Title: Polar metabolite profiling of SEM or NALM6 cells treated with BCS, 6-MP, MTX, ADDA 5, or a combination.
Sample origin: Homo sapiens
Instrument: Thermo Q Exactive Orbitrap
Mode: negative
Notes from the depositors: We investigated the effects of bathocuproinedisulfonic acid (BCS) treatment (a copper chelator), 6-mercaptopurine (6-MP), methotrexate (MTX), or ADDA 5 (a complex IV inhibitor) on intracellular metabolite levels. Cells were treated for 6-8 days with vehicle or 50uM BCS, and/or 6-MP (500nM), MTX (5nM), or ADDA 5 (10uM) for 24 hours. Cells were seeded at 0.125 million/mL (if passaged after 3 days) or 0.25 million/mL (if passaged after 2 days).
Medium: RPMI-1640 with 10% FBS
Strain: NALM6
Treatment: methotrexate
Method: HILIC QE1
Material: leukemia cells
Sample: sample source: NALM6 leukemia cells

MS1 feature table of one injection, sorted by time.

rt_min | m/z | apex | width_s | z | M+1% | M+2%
2.99 | 246.975 | 1.3e6 | 4 | - | - | -
2.99 | 198.986 | 1.2e6 | 11 | - | - | -
2.99 | 231.051 | 1.2e6 | 10 | - | - | -
2.99 | 151.994 | 1.2e6 | 16 | - | - | -
2.99 | 266.013 | 1.1e6 | 4 | - | - | -
2.99 | 302.967 | 1.1e6 | 5 | - | - | -
2.99 | 231.955 | 1.1e6 | 5 | - | - | -
2.99 | 139.051 | 1.0e6 | 8 | - | - | -
2.99 | 185.987 | 1.0e6 | 19 | - | - | -
2.99 | 87.009 | 9.4e5 | 26 | - | - | -
2.99 | 308.960 | 9.2e5 | 5 | - | - | -
2.99 | 99.009 | 9.0e5 | 34 | - | - | -
2.99 | 106.736 | 9.0e5 | 5 | - | - | -
2.99 | 364.062 | 8.5e5 | 5 | - | - | -
2.99 | 242.176 | 8.3e5 | 5 | - | - | -
2.99 | 89.025 | 8.0e5 | 43 | - | - | -
2.99 | 230.995 | 7.7e5 | 8 | - | - | -
2.99 | 353.049 | 6.6e5 | 6 | - | - | -
2.99 | 293.953 | 6.5e5 | 8 | - | - | -
2.99 | 181.026 | 5.2e5 | 46 | - | - | -
2.99 | 291.008 | 5.2e5 | 4 | - | - | -
2.99 | 337.980 | 4.8e5 | 5 | - | - | -
2.99 | 321.001 | 4.5e5 | 5 | - | - | -
3.01 | 394.939 | 3.5e6 | 4 | - | - | -
3.01 | 416.948 | 1.5e6 | 4 | - | - | -
3.01 | 448.920 | 8.9e5 | 13 | - | - | -
3.01 | 370.035 | 8.0e5 | 8 | - | - | -
3.01 | 364.992 | 7.0e5 | 3 | - | - | -
3.02 | 128.964 | 2.6e6 | 14 | - | - | -
3.02 | 88.988 | 1.3e6 | 162 | - | - | -
3.02 | 166.015 | 8.5e5 | 21 | - | - | -
3.02 | 184.008 | 5.3e5 | 10 | - | - | -
3.07 | 822.911 | 7.1e6 | 14 | - | - | -
3.07 | 460.905 | 4.5e6 | 5 | - | - | -
3.07 | 398.968 | 1.9e6 | 6 | - | - | -
3.07 | 436.046 | 1.6e6 | 8 | - | - | -
3.07 | 302.967 | 1.5e6 | 8 | - | - | -
3.07 | 192.030 | 1.5e6 | 6 | - | - | -
3.07 | 380.057 | 1.5e6 | 3 | - | - | -
3.07 | 351.012 | 9.9e5 | 8 | - | - | -
